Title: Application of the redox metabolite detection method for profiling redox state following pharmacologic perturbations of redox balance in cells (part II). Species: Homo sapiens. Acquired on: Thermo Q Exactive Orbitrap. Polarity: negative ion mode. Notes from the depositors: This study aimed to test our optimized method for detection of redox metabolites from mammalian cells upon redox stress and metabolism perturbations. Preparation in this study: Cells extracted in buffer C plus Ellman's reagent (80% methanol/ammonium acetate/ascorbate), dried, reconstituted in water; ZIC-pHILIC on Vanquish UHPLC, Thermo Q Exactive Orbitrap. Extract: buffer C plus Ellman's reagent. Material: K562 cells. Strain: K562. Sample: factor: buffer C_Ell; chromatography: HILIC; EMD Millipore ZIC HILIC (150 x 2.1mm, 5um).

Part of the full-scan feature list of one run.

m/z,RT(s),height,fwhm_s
161.990,174,8.4e5,80
468.954,174,4.6e5,37
188.986,174,4.5e5,11
179.992,174,2.4e5,67
209.046,174,1.7e5,13
149.994,174,1.6e5,58
156.067,174,1.5e5,19
143.072,174,1.4e5,28
400.164,174,1.3e5,12
306.965,174,1.1e5,30
169.087,174,8.1e4,24
206.047,174,7.9e4,19
157.051,174,7.0e4,30
224.083,174,6.6e4,6
294.135,174,6.6e4,11
166.051,174,6.3e4,26
424.023,174,6.2e4,13
722.517,174,6.1e4,15
141.092,174,5.9e4,13
380.010,174,5.7e4,11
192.013,174,5.7e4,15
195.004,176,3.3e5,75
150.002,176,2.7e5,75
188.093,176,1.9e5,19
397.948,176,1.7e5,15
165.993,176,1.2e5,56
294.180,176,9.9e4,53
112.040,176,9.6e4,30
127.077,176,8.4e4,19
159.067,176,7.8e4,15
188.940,176,7.2e4,13
218.985,176,7.1e4,26
138.986,176,6.7e4,9
91.055,176,6.4e4,9
200.174,176,6.3e4,24
137.024,176,5.8e4,13
170.082,176,5.6e4,11
134.061,179,3.8e5,15
179.989,179,3.4e5,75
154.088,179,1.5e5,45
133.087,179,1.0e5,15
242.176,179,9.9e4,29
200.033,179,9.9e4,11
131.036,179,9.7e4,13
97.983,179,8.8e4,39
172.041,179,8.2e4,13
113.036,179,7.8e4,15
224.986,179,7.3e4,6
125.024,179,7.1e4,11
517.980,179,7.0e4,15
448.966,181,5.5e5,58
224.978,181,4.1e5,65
188.036,181,2.0e5,13
180.996,181,1.6e5,73
315.079,181,1.3e5,15
148.988,181,1.3e5,13
112.986,181,1.1e5,24
125.036,181,1.0e5,11
442.933,181,1.0e5,9
88.004,181,8.5e4,47
220.147,181,8.5e4,11
123.056,181,8.5e4,24
102.064,181,7.9e4,26
201.113,181,7.7e4,28
151.051,181,7.3e4,9
214.072,181,6.9e4,9
357.062,181,6.5e4,6
236.125,181,6.4e4,22
765.575,181,6.2e4,9
323.581,181,5.9e4,11
481.068,181,5.6e4,9
122.033,183,1.9e5,13
128.035,183,1.7e5,84
423.124,183,1.2e5,26
284.957,183,1.2e5,30
144.046,183,9.4e4,9
200.166,183,9.1e4,11
111.020,183,8.6e4,13
255.051,183,8.2e4,15
262.166,183,7.2e4,6
126.020,183,7.0e4,37
306.156,183,6.8e4,11
509.147,183,6.2e4,6
149.028,183,6.1e4,9
366.970,185,2.5e5,15
328.152,185,2.1e5,20
415.008,185,1.2e5,14
165.078,185,1.0e5,13
228.205,185,8.9e4,20
122.036,185,8.1e4,13
521.992,185,6.6e4,17
85.004,185,6.5e4,9
151.001,185,5.5e4,9
258.062,186,5.7e4,10
80.965,187,3.1e5,60
114.936,187,3.1e5,17
353.067,187,1.1e5,11
244.155,187,8.6e4,10
148.924,187,8.2e4,17
219.969,187,8.0e4,50
110.025,187,6.6e4,22
342.097,189,6.7e5,30
117.056,189,6.4e5,30
132.930,189,6.2e5,17
165.019,189,4.4e5,105
105.936,189,2.4e5,19
154.943,189,2.1e5,21
146.926,189,1.8e5,26
288.109,189,1.6e5,20
111.009,189,1.2e5,28
72.993,189,1.1e5,60
95.062,189,1.1e5,9
106.041,189,9.7e4,58
221.862,189,9.6e4,5
213.186,189,9.3e4,32
564.138,189,8.6e4,10
598.213,189,8.2e4,9
398.003,189,7.9e4,11
121.998,189,7.3e4,15
245.093,189,7.2e4,15
375.032,192,7.2e5,13
100.986,192,3.1e5,97
729.091,192,2.0e5,11
599.021,192,1.7e5,13
116.935,192,1.7e5,17
490.884,192,1.2e5,30
167.005,192,1.1e5,11
229.995,192,1.1e5,12
224.987,192,8.3e4,11
249.150,192,7.4e4,7
88.264,192,6.4e4,11
221.155,192,6.3e4,6
222.988,192,5.9e4,8
196.025,192,5.7e4,11
322.908,194,7.9e5,60
127.030,194,3.2e5,11
144.067,194,2.1e5,17
558.836,194,1.5e5,15
165.997,194,1.4e5,65
133.058,194,1.1e5,17
458.943,194,1.1e5,13
378.989,194,8.8e4,13
109.041,194,8.8e4,21
122.025,194,7.0e4,9
356.058,194,6.9e4,14
311.915,194,6.5e4,15
236.125,194,6.2e4,11
92.022,194,6.0e4,9
298.157,194,5.8e4,6
381.970,195,6.8e5,19
379.144,195,7.6e4,23
176.039,196,8.5e5,17
461.908,196,4.6e5,21
216.933,196,2.7e5,28
168.966,196,2.6e5,21
189.068,196,2.4e5,17
686.208,196,1.9e5,34
267.124,196,1.5e5,31
107.934,196,1.3e5,17
415.024,196,1.2e5,15
123.902,196,1.2e5,28
198.990,196,1.2e5,13
169.124,196,9.4e4,30
181.051,196,8.9e4,15
122.036,196,6.6e4,11
324.949,196,6.4e4,11
353.079,196,6.4e4,11
383.966,196,6.3e4,13
320.913,196,6.1e4,9
122.991,198,8.5e5,11
94.005,198,2.1e5,82
242.013,198,1.4e5,11
105.021,198,1.2e5,11
493.998,198,1.1e5,10
227.104,198,9.5e4,16
639.198,198,9.0e4,32
323.089,198,8.2e4,10
262.919,198,6.4e4,11
91.178,198,5.9e4,9
685.205,199,4.3e5,48
462.900,199,1.7e5,18
152.971,200,7.0e5,32
260.923,200,5.1e5,9
392.986,200,5.0e5,15
151.964,200,4.8e5,24
396.999,200,3.6e5,20
480.892,200,2.4e5,17
363.109,200,2.2e5,17
290.979,200,1.7e5,16
297.048,200,1.4e5,20
459.328,200,1.3e5,23
122.968,200,1.1e5,47
191.020,200,1.1e5,13
382.974,200,1.0e5,19
273.125,200,8.5e4,11
90.971,200,8.5e4,41
102.056,200,8.4e4,13
687.206,200,7.9e4,26
225.186,200,6.5e4,5
241.145,200,6.3e4,6
78.011,200,6.3e4,19
319.598,200,6.1e4,19
301.995,200,5.6e4,19
373.085,201,1.0e5,13
150.986,202,2.5e5,13
211.062,202,2.2e5,11
270.008,202,2.0e5,12
167.989,202,2.0e5,13
575.093,202,1.8e5,12
399.956,202,1.6e5,17
340.204,202,1.3e5,5
232.119,202,1.2e5,13
343.101,202,6.4e4,4
303.109,202,6.4e4,9
694.895,202,5.9e4,9
404.166,202,5.7e4,28
274.984,204,1.0e6,19
81.046,204,8.2e5,58
136.994,204,4.5e5,86
204.981,204,3.5e5,11
89.024,204,3.4e5,24
200.966,204,3.2e5,19
133.042,204,2.3e5,13
71.014,204,1.3e5,13
144.111,204,1.2e5,26
167.058,204,1.0e5,24
135.030,204,9.5e4,11
262.018,204,9.2e4,5
223.980,204,8.4e4,4
414.920,204,6.6e4,21
298.157,204,6.3e4,6
292.192,204,6.1e4,15
351.103,207,8.7e5,26
170.010,207,5.2e5,15
400.949,207,3.7e5,17
267.091,207,2.9e5,17
122.007,207,2.7e5,62
105.021,207,1.5e5,11
320.102,207,1.3e5,6
155.108,207,1.1e5,9
672.912,207,1.0e5,12
321.985,207,7.1e4,4
554.934,207,6.9e4,9
230.138,207,6.5e4,11
398.953,208,8.9e5,18
552.936,209,5.3e5,7
255.089,209,5.0e5,18
145.051,209,3.8e5,17
449.922,209,2.1e5,14
94.995,209,1.9e5,6
488.912,209,1.3e5,14
367.981,209,1.2e5,12
309.958,209,1.0e5,9
529.861,209,8.6e4,4
524.868,209,8.6e4,4
354.962,209,7.7e4,4
137.036,211,3.1e5,21
307.961,211,2.8e5,24
239.140,211,2.2e5,8
426.702,211,1.5e5,6
239.060,211,1.1e5,23
129.019,213,3.8e5,32
898.851,213,3.2e5,9
879.869,213,2.2e5,9
638.028,213,1.1e5,21
153.989,215,5.3e5,11
326.188,215,2.6e5,9
126.990,215,2.5e5,9
309.109,215,2.0e5,13
426.696,215,1.8e5,9
427.910,216,2.1e5,9
150.056,217,7.1e5,11
229.135,217,4.9e5,26
404.929,217,3.2e5,23
79.019,217,3.0e5,15
426.708,217,2.7e5,5
231.955,217,2.5e5,9
264.161,217,2.0e5,6
127.972,219,1.0e6,17
302.967,219,7.5e5,11
153.007,219,7.2e5,23
430.941,219,6.7e5,16
106.736,219,6.6e5,23
152.995,219,6.2e5,17
113.960,219,5.8e5,21
431.932,219,5.0e5,18
83.991,219,4.2e5,13
428.903,219,3.8e5,15
229.130,219,3.5e5,8
233.155,219,2.7e5,9
258.977,219,1.9e5,9
322.980,219,1.6e5,6
450.916,219,1.6e5,11
263.955,221,1.8e5,16
138.968,221,1.0e6,23
139.964,221,9.7e5,26
177.023,221,8.5e5,15
155.963,221,6.7e5,21
155.988,221,5.0e5,13
426.985,221,4.9e5,16
384.943,221,4.3e5,15
135.971,221,4.0e5,34
127.968,221,3.9e5,11
200.956,221,3.7e5,13
256.237,221,3.2e5,6
229.950,221,3.1e5,15
528.859,221,3.1e5,20
352.106,221,2.1e5,9
279.233,221,1.5e5,15
152.982,224,7.4e5,19
108.995,224,5.6e5,21
268.046,224,4.5e5,12
188.953,224,3.4e5,13
335.947,224,3.2e5,20
92.998,224,2.9e5,17
427.173,224,2.8e5,19
308.960,224,2.6e5,19
291.098,224,1.6e5,4
333.092,226,8.7e5,11
73.030,226,7.0e5,122
155.976,226,6.8e5,26
141.955,226,5.6e5,21
108.975,226,4.7e5,19
366.971,226,2.1e5,11
290.957,228,5.6e5,18
293.953,228,4.1e5,13
394.752,228,3.0e5,6
153.988,230,9.4e5,17
109.987,230,5.7e5,15
301.012,230,3.4e5,6
618.958,230,3.4e5,6
92.014,232,9.5e5,26
105.022,232,7.5e5,26
383.951,232,6.9e5,4
495.893,232,6.4e5,8
258.031,232,4.4e5,6
291.950,234,7.2e5,20
395.054,238,9.8e5,5
290.105,238,7.2e5,8
233.986,241,9.8e5,6
396.934,241,9.4e5,19
88.105,243,9.4e5,11
396.039,251,8.9e5,6
262.977,263,5.2e5,8
258.496,271,4.8e5,17
395.046,287,8.0e5,5
342.097,287,6.8e5,12
685.206,288,4.3e5,11
154.963,289,9.7e5,15
178.992,289,8.0e5,19
73.029,291,5.6e5,11
395.990,293,5.5e5,8
335.017,294,1.0e6,61
395.055,294,6.8e5,15
174.002,294,6.8e5,11
394.761,294,6.2e5,15
382.965,294,4.4e5,11
323.981,294,3.1e5,9
306.968,296,8.3e5,9
394.916,296,6.7e5,6
325.185,296,5.9e5,75
258.028,296,5.8e5,9
273.984,296,5.0e5,6
333.020,296,4.5e5,9
372.957,298,4.4e5,13
87.996,298,3.8e5,11
814.922,300,6.6e5,23
395.178,300,5.8e5,13
283.264,300,5.6e5,21
307.004,300,4.8e5,6
271.995,300,3.7e5,4
592.003,300,2.6e5,15
257.873,301,3.9e5,14
257.959,302,5.7e5,4
395.016,302,5.1e5,6
227.202,302,4.4e5,34
154.981,302,4.0e5,15
243.985,302,3.4e5,7
530.019,302,2.9e5,6
81.046,304,7.4e5,43
95.014,304,7.1e5,23
84.333,304,6.0e5,30
199.022,304,3.9e5,13
227.998,304,2.4e5,9
246.018,306,9.2e5,30
196.041,306,7.0e5,23
180.993,306,5.5e5,21
94.996,306,4.8e5,11
214.010,306,4.0e5,13
258.004,306,3.3e5,9
271.035,306,3.2e5,4
84.443,306,2.0e5,21
427.941,306,1.8e5,13
103.040,309,1.0e6,17
91.040,309,5.5e5,11
270.043,309,4.7e5,28
171.139,309,3.5e5,15
123.009,309,3.2e5,28
220.179,309,3.0e5,9
492.896,309,2.4e5,6
